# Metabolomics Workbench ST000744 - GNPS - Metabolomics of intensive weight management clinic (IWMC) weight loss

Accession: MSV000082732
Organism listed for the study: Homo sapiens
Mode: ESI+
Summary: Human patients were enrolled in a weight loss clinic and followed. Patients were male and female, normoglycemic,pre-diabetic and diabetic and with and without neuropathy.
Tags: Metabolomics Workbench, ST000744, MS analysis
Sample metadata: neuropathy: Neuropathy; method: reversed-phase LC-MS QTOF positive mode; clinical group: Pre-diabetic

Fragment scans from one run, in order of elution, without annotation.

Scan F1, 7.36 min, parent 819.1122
Peak | M/Z | Abundance
1 | 184.0727 | 496
2 | 185.0758 | 56
3 | 186.0826 | 42
4 | 369.3598 | 50
5 | 415.2730 | 57
6 | 635.6156 | 45
7 | 636.5421 | 62
8 | 678.5420 | 62
9 | 759.4796 | 98
10 | 759.5306 | 381
11 | 759.6008 | 46
12 | 760.5215 | 216
13 | 760.5697 | 807
14 | 760.6218 | 191
15 | 761.5905 | 1000
16 | 761.6677 | 286
17 | 775.5223 | 55
18 | 819.1207 | 912

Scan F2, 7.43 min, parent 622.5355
Peak | M/Z | Abundance
1 | 233.2229 | 47
2 | 264.2663 | 152
3 | 264.2829 | 57
4 | 282.2769 | 64
5 | 323.2630 | 78
6 | 325.2730 | 312
7 | 325.2914 | 46
8 | 337.2754 | 544
9 | 339.2876 | 149
10 | 509.1732 | 49
11 | 587.5006 | 1000
12 | 587.5378 | 88
13 | 604.6019 | 224
14 | 604.6264 | 54
15 | 605.5002 | 149
16 | 605.5252 | 38
17 | 605.5843 | 54
18 | 622.5433 | 837

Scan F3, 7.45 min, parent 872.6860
Peak | M/Z | Abundance
1 | 184.0728 | 123
2 | 814.6373 | 1000

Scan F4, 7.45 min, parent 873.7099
Peak | M/Z | Abundance
1 | 184.0727 | 109
2 | 814.6373 | 62
3 | 815.6390 | 1000

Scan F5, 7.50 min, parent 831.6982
Peak | M/Z | Abundance
1 | 184.0736 | 178
2 | 185.0765 | 5
3 | 773.6540 | 199
4 | 813.6898 | 9
5 | 831.6913 | 1000

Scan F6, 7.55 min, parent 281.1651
Peak | M/Z | Abundance
1 | 121.0262 | 46
2 | 122.0312 | 25
3 | 123.0342 | 40
4 | 149.0221 | 627
5 | 150.0257 | 845
6 | 151.0283 | 1000
7 | 205.0872 | 29
8 | 206.0892 | 89
9 | 207.0933 | 179
10 | 281.1669 | 191

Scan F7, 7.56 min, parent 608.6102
Peak | M/Z | Abundance
1 | 327.0765 | 49
2 | 328.0753 | 58
3 | 328.0916 | 33
4 | 383.1458 | 69
5 | 384.1390 | 87
6 | 384.1659 | 25
7 | 439.2050 | 155
8 | 440.1941 | 51
9 | 440.2140 | 186
10 | 495.2585 | 84
11 | 495.2794 | 151
12 | 496.2689 | 1000
13 | 551.3050 | 43
14 | 551.3337 | 103
15 | 552.3309 | 858
16 | 553.3524 | 20
17 | 573.4846 | 56
18 | 608.6086 | 241

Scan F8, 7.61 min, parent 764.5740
Peak | M/Z | Abundance
1 | 101.1092 | 15
2 | 102.1283 | 101
3 | 184.0725 | 15
4 | 185.0778 | 6
5 | 495.2701 | 23
6 | 551.3357 | 28
7 | 579.5392 | 42
8 | 607.3976 | 41
9 | 663.4576 | 156
10 | 764.5790 | 1000

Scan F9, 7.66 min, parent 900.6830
Peak | M/Z | Abundance
1 | 86.0972 | 6
2 | 184.0731 | 84
3 | 602.3554 | 8
4 | 813.6957 | 165
5 | 815.6902 | 17
6 | 829.6826 | 9
7 | 842.6606 | 24
8 | 900.6851 | 1000

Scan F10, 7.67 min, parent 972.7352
Peak | M/Z | Abundance
1 | 264.2690 | 80
2 | 612.5921 | 38
3 | 612.6196 | 24
4 | 630.6218 | 609
5 | 648.6338 | 107
6 | 792.6658 | 39
7 | 810.7115 | 19
8 | 912.6526 | 60
9 | 954.7305 | 750
10 | 972.7430 | 1000

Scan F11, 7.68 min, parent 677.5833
Peak | M/Z | Abundance
1 | 59.0631 | 118
2 | 579.5269 | 128
3 | 617.1790 | 24
4 | 677.5884 | 1000

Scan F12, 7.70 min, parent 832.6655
Peak | M/Z | Abundance
1 | 184.0731 | 103
2 | 386.2816 | 20
3 | 612.5960 | 19
4 | 612.6183 | 26
5 | 612.6454 | 11
6 | 630.6170 | 55
7 | 649.5198 | 37
8 | 691.6408 | 24
9 | 773.4793 | 13
10 | 773.5247 | 27
11 | 774.6358 | 541
12 | 788.6744 | 11
13 | 803.1105 | 55
14 | 803.1548 | 17
15 | 832.6592 | 1000

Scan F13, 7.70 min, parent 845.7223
Peak | M/Z | Abundance
1 | 184.0731 | 167
2 | 787.6719 | 1000
3 | 845.7216 | 196

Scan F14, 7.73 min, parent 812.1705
Peak | M/Z | Abundance
1 | 184.0731 | 1000
2 | 185.0763 | 66
3 | 607.5673 | 55
4 | 627.5732 | 55
5 | 628.5949 | 165
6 | 629.5473 | 156
7 | 629.5906 | 64
8 | 750.5683 | 63
9 | 751.5955 | 74
10 | 752.5919 | 284
11 | 753.5684 | 520
12 | 776.5991 | 123
13 | 777.5947 | 72
14 | 787.6727 | 237
15 | 788.6700 | 254
16 | 809.6539 | 370
17 | 810.6526 | 345
18 | 812.1622 | 283

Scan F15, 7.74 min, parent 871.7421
Peak | M/Z | Abundance
1 | 184.0731 | 147
2 | 813.6890 | 1000
3 | 871.7433 | 183

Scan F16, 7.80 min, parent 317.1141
Peak | M/Z | Abundance
1 | 256.9698 | 170
2 | 257.2476 | 17
3 | 258.2424 | 51
4 | 317.1187 | 1000

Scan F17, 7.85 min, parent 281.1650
Peak | M/Z | Abundance
1 | 121.0273 | 41
2 | 122.0308 | 38
3 | 123.0326 | 28
4 | 149.0230 | 598
5 | 150.0261 | 820
6 | 151.0280 | 1000
7 | 205.0870 | 32
8 | 206.0877 | 82
9 | 207.0932 | 171
10 | 281.1661 | 241

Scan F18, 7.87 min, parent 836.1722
Peak | M/Z | Abundance
1 | 652.6017 | 311
2 | 653.6053 | 510
3 | 776.5939 | 415
4 | 777.5980 | 1000

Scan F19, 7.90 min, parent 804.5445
Peak | M/Z | Abundance
1 | 184.0722 | 645
2 | 185.0752 | 257
3 | 186.0772 | 176
4 | 187.0799 | 30
5 | 413.2694 | 56
6 | 414.2755 | 65
7 | 621.4743 | 55
8 | 621.4965 | 48
9 | 745.4749 | 108
10 | 786.6787 | 54
11 | 804.5519 | 1000

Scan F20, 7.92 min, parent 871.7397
Peak | M/Z | Abundance
1 | 184.0728 | 122
2 | 811.6689 | 36
3 | 813.6879 | 1000

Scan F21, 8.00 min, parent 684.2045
Peak | M/Z | Abundance
1 | 147.0657 | 10
2 | 207.0302 | 21
3 | 221.0835 | 45
4 | 266.9984 | 24
5 | 281.0518 | 32
6 | 295.1051 | 12
7 | 324.9874 | 7
8 | 341.0185 | 167
9 | 355.0699 | 114
10 | 400.9877 | 22
11 | 429.0898 | 281
12 | 445.1229 | 9
13 | 475.0056 | 8
14 | 489.0666 | 11
15 | 666.6259 | 9
16 | 684.2053 | 1000

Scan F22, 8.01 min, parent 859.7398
Peak | M/Z | Abundance
1 | 184.0719 | 192
2 | 801.6855 | 1000
3 | 859.7321 | 406

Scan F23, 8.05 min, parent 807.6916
Peak | M/Z | Abundance
1 | 184.0709 | 69
2 | 185.0773 | 10
3 | 420.3372 | 6
4 | 594.6011 | 6
5 | 602.5245 | 9
6 | 624.5020 | 33
7 | 624.5966 | 14
8 | 624.6182 | 42
9 | 643.5315 | 23
10 | 643.5567 | 11
11 | 748.5010 | 37
12 | 748.6151 | 170
13 | 790.4885 | 6
14 | 790.5409 | 7
15 | 804.9918 | 14
16 | 805.0939 | 7
17 | 807.6830 | 1000

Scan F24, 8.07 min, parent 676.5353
Peak | M/Z | Abundance
1 | 184.0747 | 156
2 | 197.0803 | 423
3 | 297.2530 | 132
4 | 327.2917 | 69
5 | 339.2945 | 53
6 | 398.3078 | 517
7 | 616.1700 | 976
8 | 616.2021 | 1000
9 | 616.5583 | 95
10 | 641.5520 | 219
11 | 641.6407 | 49
12 | 658.6360 | 98
13 | 658.6740 | 148
14 | 659.5187 | 591
15 | 659.5616 | 148
16 | 668.5916 | 174
17 | 668.6185 | 50
18 | 674.4175 | 199

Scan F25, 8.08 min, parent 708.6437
Peak | M/Z | Abundance
1 | 88.1125 | 1000
2 | 89.1134 | 88
3 | 262.2534 | 170
4 | 317.1198 | 104
5 | 369.3620 | 269
6 | 429.2345 | 266
7 | 430.2393 | 71
8 | 495.2584 | 156
9 | 602.5743 | 344
10 | 603.5915 | 330
11 | 607.3755 | 115
12 | 620.6024 | 145
13 | 621.5732 | 116
14 | 621.6013 | 145
15 | 663.4647 | 116
16 | 664.5353 | 301
17 | 667.2313 | 136
18 | 708.6395 | 710

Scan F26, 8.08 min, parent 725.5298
Peak | M/Z | Abundance
1 | 335.1203 | 44
2 | 430.3690 | 24
3 | 542.4844 | 23
4 | 609.4113 | 49
5 | 643.5300 | 1000
6 | 643.5944 | 22
7 | 643.6158 | 65
8 | 658.6287 | 29
9 | 665.4637 | 142
10 | 665.5031 | 55
11 | 666.4579 | 62
12 | 666.5040 | 43

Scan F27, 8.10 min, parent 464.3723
Peak | M/Z | Abundance
1 | 74.0971 | 898
2 | 167.0854 | 48
3 | 341.0646 | 68
4 | 434.3257 | 26
5 | 464.3685 | 1000

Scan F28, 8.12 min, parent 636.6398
Peak | M/Z | Abundance
1 | 59.0619 | 91
2 | 250.2520 | 72
3 | 252.2757 | 32
4 | 264.2690 | 217
5 | 337.2756 | 72
6 | 339.2922 | 91
7 | 354.3790 | 16
8 | 578.5773 | 16
9 | 588.6085 | 32
10 | 600.5938 | 35
11 | 600.6224 | 25
12 | 601.5130 | 94
13 | 601.6035 | 16
14 | 618.5706 | 21
15 | 618.6177 | 606
16 | 619.5166 | 23
17 | 619.5469 | 25
18 | 636.6425 | 1000

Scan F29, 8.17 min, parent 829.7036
Peak | M/Z | Abundance
1 | 184.0732 | 110
2 | 185.0766 | 14
3 | 264.2683 | 19
4 | 265.2713 | 17
5 | 619.6321 | 10
6 | 630.6262 | 10
7 | 631.6259 | 65
8 | 633.6505 | 7
9 | 648.6342 | 15
10 | 649.6351 | 89
11 | 667.6512 | 10
12 | 762.6489 | 8
13 | 778.5960 | 8
14 | 811.6857 | 286
15 | 820.7224 | 7
16 | 821.7105 | 48
17 | 829.7014 | 1000

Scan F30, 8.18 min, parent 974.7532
Peak | M/Z | Abundance
1 | 264.2719 | 78
2 | 282.2892 | 21
3 | 595.4937 | 28
4 | 632.6461 | 470
5 | 650.6348 | 125
6 | 835.1783 | 76
7 | 835.2175 | 33
8 | 835.6833 | 120
9 | 836.2029 | 22
10 | 837.6932 | 58
11 | 838.6740 | 44
12 | 913.6769 | 34
13 | 914.6758 | 910
14 | 916.6701 | 34
15 | 956.7015 | 125
16 | 956.7380 | 274
17 | 956.7831 | 121
18 | 974.7630 | 1000

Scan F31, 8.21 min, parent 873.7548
Peak | M/Z | Abundance
1 | 184.0730 | 141
2 | 815.7025 | 1000
3 | 873.7561 | 197

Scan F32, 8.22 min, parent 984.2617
Peak | M/Z | Abundance
1 | 341.0209 | 30
2 | 355.0701 | 60
3 | 356.0748 | 23
4 | 357.0653 | 28
5 | 371.1015 | 77
6 | 372.0927 | 21
7 | 373.0981 | 56
8 | 429.0938 | 20
9 | 430.0932 | 22
10 | 431.0845 | 33
11 | 445.1169 | 38
12 | 446.1182 | 22
13 | 447.1194 | 44
14 | 519.1370 | 28
15 | 703.4753 | 19
16 | 864.6287 | 21
17 | 924.6454 | 245
18 | 984.2607 | 1000

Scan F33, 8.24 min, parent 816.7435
Peak | M/Z | Abundance
1 | 125.0000 | 54
2 | 184.0730 | 1000
3 | 185.0760 | 348
4 | 758.5715 | 33
5 | 798.6984 | 169
6 | 814.0984 | 84

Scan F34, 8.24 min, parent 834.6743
Peak | M/Z | Abundance
1 | 184.0737 | 24
2 | 361.2762 | 58
3 | 392.3888 | 7
4 | 474.3722 | 53
5 | 484.2769 | 5
6 | 518.8665 | 8
7 | 614.6193 | 25
8 | 632.6357 | 39
9 | 651.5397 | 6
10 | 693.6259 | 44
11 | 775.5153 | 11
12 | 776.6388 | 12
13 | 805.1412 | 34
14 | 805.6310 | 8
15 | 834.6680 | 1000

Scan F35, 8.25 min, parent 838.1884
Peak | M/Z | Abundance
1 | 654.6181 | 414
2 | 655.6213 | 457
3 | 778.6110 | 571
4 | 779.6147 | 1000
5 | 838.1844 | 120

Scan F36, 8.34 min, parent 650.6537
Peak | M/Z | Abundance
1 | 252.2687 | 25
2 | 264.2675 | 353
3 | 282.2813 | 50
4 | 614.6290 | 103
5 | 632.6335 | 1000

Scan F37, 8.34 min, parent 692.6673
Peak | M/Z | Abundance
1 | 59.0623 | 79
2 | 280.2610 | 7
3 | 301.1438 | 42
4 | 302.1440 | 36
5 | 412.9663 | 7
6 | 413.2679 | 107
7 | 414.2706 | 162
8 | 598.6199 | 6
9 | 616.6040 | 24
10 | 634.6544 | 7
11 | 674.6473 | 7
12 | 692.6687 | 1000

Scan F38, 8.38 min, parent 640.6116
Peak | M/Z | Abundance
1 | 313.2746 | 50
2 | 339.2903 | 536
3 | 341.3058 | 587
4 | 367.3208 | 56
5 | 605.5527 | 1000
6 | 623.5614 | 113

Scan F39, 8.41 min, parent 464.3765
Peak | M/Z | Abundance
1 | 74.0979 | 842
2 | 88.1161 | 93
3 | 171.1333 | 29
4 | 184.0762 | 30
5 | 278.2740 | 55
6 | 302.1389 | 96
7 | 342.9990 | 51
8 | 343.0180 | 41
9 | 425.3257 | 46
10 | 425.3505 | 23
11 | 431.0838 | 69
12 | 434.3300 | 525
13 | 434.8298 | 46
14 | 447.1045 | 23
15 | 447.1224 | 140
16 | 464.3808 | 1000

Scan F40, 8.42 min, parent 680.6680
Peak | M/Z | Abundance
1 | 59.0628 | 137
2 | 264.2690 | 11
3 | 439.2064 | 17
4 | 495.2673 | 92
5 | 551.3273 | 125
6 | 604.6016 | 40
7 | 607.3926 | 173
8 | 622.6243 | 14
9 | 662.6522 | 13
10 | 663.4572 | 526
11 | 680.6691 | 1000

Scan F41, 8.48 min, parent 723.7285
Peak | M/Z | Abundance
1 | 59.0618 | 49
2 | 102.1276 | 219
3 | 369.3534 | 98
4 | 370.3528 | 114
5 | 370.3712 | 26
6 | 495.2625 | 98
7 | 495.2843 | 25
8 | 551.3289 | 155
9 | 604.6005 | 63
10 | 604.6358 | 29
11 | 607.3951 | 310
12 | 622.6332 | 30
13 | 663.4547 | 1000
14 | 664.4735 | 65
15 | 688.5785 | 31
16 | 705.6016 | 35
17 | 706.5032 | 70
18 | 723.7333 | 881

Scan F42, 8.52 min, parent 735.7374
Peak | M/Z | Abundance
1 | 88.1132 | 162
2 | 184.0749 | 14
3 | 262.2522 | 14
4 | 264.2660 | 6
5 | 282.2772 | 6
6 | 339.2858 | 6
7 | 612.6046 | 15
8 | 618.6046 | 5
9 | 630.6226 | 141
10 | 634.6291 | 8
11 | 648.6353 | 51
12 | 718.6368 | 6
13 | 735.7335 | 1000

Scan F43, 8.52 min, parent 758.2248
Peak | M/Z | Abundance
1 | 147.0656 | 17
2 | 184.0730 | 115
3 | 207.0316 | 14
4 | 221.0844 | 31
5 | 267.0003 | 9
6 | 281.0514 | 153
7 | 295.1007 | 9
8 | 326.9715 | 12
9 | 341.0208 | 64
10 | 355.0714 | 47
11 | 400.9856 | 6
12 | 415.0390 | 46
13 | 429.0902 | 83
14 | 475.0096 | 7
15 | 503.1069 | 123
16 | 741.2032 | 8
17 | 758.2254 | 1000

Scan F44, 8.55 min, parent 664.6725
Peak | M/Z | Abundance
1 | 59.0628 | 113
2 | 278.2820 | 21
3 | 279.2870 | 27
4 | 439.2083 | 17
5 | 440.2074 | 18
6 | 495.2549 | 11
7 | 495.2761 | 15
8 | 496.2715 | 70
9 | 551.3293 | 22
10 | 552.3358 | 72
11 | 606.6277 | 16
12 | 607.4021 | 19
13 | 608.3987 | 110
14 | 628.6443 | 11
15 | 629.5425 | 17
16 | 646.6436 | 179
17 | 647.6752 | 14
18 | 664.6744 | 1000

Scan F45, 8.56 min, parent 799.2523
Peak | M/Z | Abundance
1 | 59.0631 | 66
2 | 149.0242 | 94
3 | 167.0358 | 43
4 | 184.0730 | 306
5 | 337.2723 | 28
6 | 338.2767 | 52
7 | 391.2854 | 313
8 | 392.2881 | 406
9 | 462.3668 | 85
10 | 463.3786 | 39
11 | 636.6265 | 73
12 | 658.6227 | 67
13 | 695.5963 | 32
14 | 766.5408 | 25
15 | 769.5997 | 25
16 | 781.6520 | 68
17 | 782.5771 | 34
18 | 799.2435 | 1000

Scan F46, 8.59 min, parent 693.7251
Peak | M/Z | Abundance
1 | 88.1130 | 220
2 | 301.1396 | 39
3 | 302.1457 | 60
4 | 303.1516 | 21
5 | 338.2773 | 35
6 | 393.3327 | 22
7 | 395.3550 | 31
8 | 396.3603 | 47
9 | 413.2650 | 72
10 | 414.2693 | 147
11 | 415.2728 | 149
12 | 579.5317 | 39
13 | 606.6152 | 118
14 | 658.5822 | 154
15 | 675.6540 | 20
16 | 676.5974 | 29
17 | 676.6349 | 27
18 | 693.7220 | 1000

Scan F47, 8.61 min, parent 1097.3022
Peak | M/Z | Abundance
1 | 59.0644 | 19
2 | 1037.5535 | 30
3 | 1039.8394 | 7
4 | 1067.8158 | 21
5 | 1097.2958 | 1000

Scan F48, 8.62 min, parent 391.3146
Peak | M/Z | Abundance
1 | 71.0867 | 29
2 | 113.1333 | 22
3 | 149.0230 | 1000
4 | 167.0338 | 134
5 | 261.1497 | 22
6 | 279.1606 | 76

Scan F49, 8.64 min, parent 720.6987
Peak | M/Z | Abundance
1 | 59.0622 | 47
2 | 88.1134 | 16
3 | 184.0713 | 14
4 | 369.3388 | 6
5 | 369.3575 | 13
6 | 442.3098 | 6
7 | 579.5368 | 158
8 | 619.6152 | 9
9 | 619.6409 | 6
10 | 633.6327 | 11
11 | 644.6100 | 13
12 | 644.6466 | 21
13 | 660.6209 | 16
14 | 702.6749 | 8
15 | 703.5628 | 8
16 | 703.6231 | 6
17 | 720.7003 | 1000

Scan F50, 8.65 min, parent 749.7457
Peak | M/Z | Abundance
1 | 88.1130 | 156
2 | 308.2971 | 67
3 | 309.3012 | 35
4 | 369.3555 | 25
5 | 370.3613 | 28
6 | 433.3129 | 43
7 | 644.6271 | 181
8 | 648.6385 | 40
9 | 650.6210 | 33
10 | 650.6478 | 44
11 | 671.5270 | 58
12 | 672.4106 | 29
13 | 689.6354 | 34
14 | 691.6388 | 34
15 | 691.6550 | 71
16 | 708.3713 | 103
17 | 731.5826 | 35
18 | 749.7471 | 1000

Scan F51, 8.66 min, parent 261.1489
Peak | M/Z | Abundance
1 | 98.9751 | 1000
2 | 99.9766 | 368
3 | 140.0063 | 167
4 | 141.0039 | 145
5 | 141.0293 | 116
6 | 158.9954 | 154
7 | 159.0316 | 246
8 | 160.0403 | 93
9 | 242.9780 | 38

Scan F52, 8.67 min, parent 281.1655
Peak | M/Z | Abundance
1 | 121.0268 | 37
2 | 122.0298 | 32
3 | 123.0340 | 29
4 | 149.0229 | 473
5 | 150.0253 | 661
6 | 151.0275 | 1000
7 | 205.0843 | 35
8 | 206.0887 | 76
9 | 207.0917 | 172
10 | 281.1660 | 211

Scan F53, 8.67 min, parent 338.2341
Peak | M/Z | Abundance
1 | 59.0626 | 1000
2 | 60.0652 | 174
3 | 60.0815 | 134
4 | 121.0998 | 28
5 | 149.0233 | 110
6 | 205.0857 | 49
7 | 226.2157 | 26
8 | 279.1542 | 102
9 | 280.0874 | 66
10 | 303.1787 | 30
11 | 321.3113 | 107

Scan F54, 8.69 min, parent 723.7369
Peak | M/Z | Abundance
1 | 59.0618 | 5
2 | 88.1127 | 198
3 | 250.2522 | 10
4 | 264.2698 | 19
5 | 369.3486 | 29
6 | 370.3515 | 29
7 | 439.2049 | 7
8 | 495.2604 | 10
9 | 551.3137 | 14
10 | 607.3902 | 36
11 | 618.6169 | 152
12 | 636.6313 | 52
13 | 663.4572 | 104
14 | 664.4493 | 7
15 | 706.4832 | 13
16 | 706.5198 | 26
17 | 721.4232 | 9
18 | 723.7365 | 1000

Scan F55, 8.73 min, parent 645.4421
Peak | M/Z | Abundance
1 | 262.2507 | 21
2 | 263.2553 | 13
3 | 264.2657 | 9
4 | 265.2692 | 9
5 | 589.3824 | 33
6 | 627.6227 | 30
7 | 645.4411 | 1000

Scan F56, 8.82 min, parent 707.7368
Peak | M/Z | Abundance
1 | 59.0629 | 18
2 | 88.1132 | 199
3 | 317.1108 | 27
4 | 409.3696 | 19
5 | 410.3682 | 19
6 | 429.2452 | 117
7 | 434.3450 | 18
8 | 524.4666 | 28
9 | 524.4880 | 19
10 | 602.6124 | 23
11 | 620.6411 | 81
12 | 630.5435 | 23
13 | 648.5571 | 19
14 | 667.2593 | 19
15 | 672.6179 | 48
16 | 689.6777 | 25
17 | 690.7152 | 89
18 | 707.7412 | 1000

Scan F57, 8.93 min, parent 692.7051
Peak | M/Z | Abundance
1 | 59.0625 | 67
2 | 301.1409 | 128
3 | 302.1444 | 96
4 | 393.3443 | 13
5 | 413.2678 | 277
6 | 414.2713 | 470
7 | 632.6531 | 10
8 | 634.6524 | 11
9 | 657.5870 | 18
10 | 657.6412 | 14
11 | 674.6550 | 59
12 | 692.7036 | 1000

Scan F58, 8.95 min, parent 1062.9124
Peak | M/Z | Abundance
1 | 310.3107 | 44
2 | 413.2653 | 86
3 | 672.6268 | 1000
4 | 1045.8080 | 32
5 | 1045.8431 | 89
6 | 1062.9050 | 729

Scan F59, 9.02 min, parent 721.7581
Peak | M/Z | Abundance
1 | 59.0621 | 83
2 | 88.1123 | 240
3 | 397.2725 | 69
4 | 424.3985 | 17
5 | 451.2200 | 37
6 | 579.5384 | 28
7 | 580.5393 | 82
8 | 616.6317 | 28
9 | 634.6481 | 132
10 | 686.6127 | 67
11 | 686.6577 | 15
12 | 704.6375 | 16
13 | 719.2552 | 14
14 | 721.7552 | 1000

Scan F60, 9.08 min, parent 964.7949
Peak | M/Z | Abundance
1 | 301.1414 | 21
2 | 685.4293 | 22
3 | 686.4440 | 136
4 | 686.6406 | 942
5 | 781.7404 | 19
6 | 929.7592 | 33
7 | 964.8007 | 1000

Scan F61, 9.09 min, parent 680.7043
Peak | M/Z | Abundance
1 | 59.0629 | 31
2 | 439.2035 | 32
3 | 495.2662 | 178
4 | 551.3259 | 196
5 | 607.3901 | 300
6 | 662.6804 | 34
7 | 663.4556 | 1000
8 | 680.6978 | 384

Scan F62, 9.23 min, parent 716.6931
Peak | M/Z | Abundance
1 | 59.0624 | 182
2 | 639.6151 | 5
3 | 716.6955 | 1000

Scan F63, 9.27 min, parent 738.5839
Peak | M/Z | Abundance
1 | 80.9474 | 25
2 | 102.1286 | 47
3 | 439.3785 | 30
4 | 440.3807 | 17
5 | 441.3897 | 31
6 | 464.3749 | 24
7 | 465.3875 | 15
8 | 551.4926 | 26
9 | 576.5037 | 16
10 | 577.5106 | 22
11 | 580.5398 | 25
12 | 637.6785 | 40
13 | 680.6248 | 163
14 | 680.6487 | 48
15 | 703.5668 | 15
16 | 721.5891 | 24
17 | 721.6274 | 18
18 | 738.5792 | 1000

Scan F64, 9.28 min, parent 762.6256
Peak | M/Z | Abundance
1 | 184.0715 | 117
2 | 463.3801 | 464
3 | 465.3954 | 1000
4 | 467.4122 | 248
5 | 489.3922 | 281
6 | 491.4112 | 321
7 | 493.4284 | 54
8 | 517.4267 | 290
9 | 519.4380 | 84
10 | 545.4603 | 239
11 | 547.4694 | 200
12 | 573.4843 | 404
13 | 575.5024 | 218
14 | 579.5222 | 41
15 | 601.5197 | 463
16 | 680.6218 | 852
17 | 727.6309 | 53
18 | 745.6415 | 160

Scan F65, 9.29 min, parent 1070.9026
Peak | M/Z | Abundance
1 | 369.3553 | 15
2 | 391.2867 | 21
3 | 413.2639 | 462
4 | 663.4580 | 317
5 | 680.6222 | 625
6 | 1010.6635 | 34
7 | 1070.8961 | 1000

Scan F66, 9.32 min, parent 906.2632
Peak | M/Z | Abundance
1 | 207.0309 | 7
2 | 221.0845 | 25
3 | 266.9981 | 6
4 | 281.0519 | 30
5 | 295.1056 | 10
6 | 341.0191 | 33
7 | 355.0709 | 92
8 | 400.9864 | 5
9 | 415.0395 | 10
10 | 429.0879 | 157
11 | 503.1082 | 13
12 | 577.1318 | 5
13 | 889.2393 | 10
14 | 906.2642 | 1000

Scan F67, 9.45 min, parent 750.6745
Peak | M/Z | Abundance
1 | 88.1120 | 501
2 | 451.3763 | 127
3 | 453.3942 | 101
4 | 477.3947 | 294
5 | 479.4096 | 152
6 | 493.4272 | 53
7 | 505.4222 | 100
8 | 507.4344 | 57
9 | 521.4592 | 61
10 | 522.5297 | 45
11 | 549.4891 | 1000
12 | 563.5058 | 76
13 | 575.5177 | 38
14 | 577.5201 | 65
15 | 591.5333 | 44
16 | 748.1314 | 31

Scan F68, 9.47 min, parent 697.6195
Peak | M/Z | Abundance
1 | 59.0641 | 34
2 | 397.3362 | 17
3 | 580.5557 | 34
4 | 581.5407 | 20
5 | 582.5433 | 98
6 | 582.5708 | 34
7 | 615.5660 | 14
8 | 637.2961 | 21
9 | 643.6829 | 21
10 | 662.6019 | 7
11 | 662.7054 | 51
12 | 680.4302 | 15
13 | 697.6193 | 1000

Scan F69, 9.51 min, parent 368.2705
Peak | M/Z | Abundance
1 | 88.1126 | 1000
2 | 89.1165 | 461
3 | 90.1186 | 77
4 | 102.0915 | 60
5 | 102.1329 | 32
6 | 131.0857 | 20
7 | 199.9678 | 53
8 | 323.3109 | 35
9 | 351.2431 | 33
10 | 368.2694 | 419

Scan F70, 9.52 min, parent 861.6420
Peak | M/Z | Abundance
1 | 88.1124 | 6
2 | 549.5005 | 6
3 | 573.4980 | 13
4 | 574.4925 | 7
5 | 576.4934 | 5
6 | 601.5237 | 28
7 | 602.5246 | 70
8 | 760.6094 | 5
9 | 801.4274 | 18
10 | 802.7776 | 8
11 | 844.7100 | 5
12 | 845.6656 | 17
13 | 861.6439 | 1000

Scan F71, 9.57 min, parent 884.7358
Peak | M/Z | Abundance
1 | 313.2720 | 12
2 | 549.4912 | 41
3 | 573.4888 | 162
4 | 575.5046 | 465
5 | 577.5222 | 82
6 | 587.4623 | 10
7 | 597.4802 | 16
8 | 599.5049 | 33
9 | 601.5209 | 32
10 | 611.4709 | 23
11 | 849.7186 | 15
12 | 867.7062 | 166
13 | 884.7408 | 1000

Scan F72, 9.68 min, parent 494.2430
Peak | M/Z | Abundance
1 | 88.1103 | 24
2 | 97.0999 | 16
3 | 102.1263 | 605
4 | 103.0880 | 51
5 | 103.1325 | 292
6 | 104.1267 | 38
7 | 104.1367 | 43
8 | 167.9877 | 16
9 | 238.2396 | 26
10 | 259.2069 | 40
11 | 293.2037 | 100
12 | 295.2289 | 144
13 | 309.2492 | 73
14 | 325.2057 | 60
15 | 413.0980 | 51
16 | 476.2316 | 613
17 | 476.2626 | 116
18 | 494.2425 | 1000

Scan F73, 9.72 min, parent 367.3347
Peak | M/Z | Abundance
1 | 88.1130 | 1000
2 | 89.1162 | 354
3 | 322.3108 | 38
4 | 367.3366 | 189

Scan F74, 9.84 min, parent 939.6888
Peak | M/Z | Abundance
1 | 88.1128 | 90
2 | 325.2194 | 22
3 | 577.5229 | 44
4 | 578.5261 | 41
5 | 601.5210 | 50
6 | 602.5276 | 76
7 | 603.5405 | 78
8 | 604.5372 | 178
9 | 626.5182 | 22
10 | 627.5367 | 110
11 | 628.5388 | 201
12 | 630.5594 | 45
13 | 637.4766 | 29
14 | 639.4992 | 32
15 | 640.5035 | 27
16 | 879.6527 | 23
17 | 922.7644 | 120
18 | 939.6918 | 1000
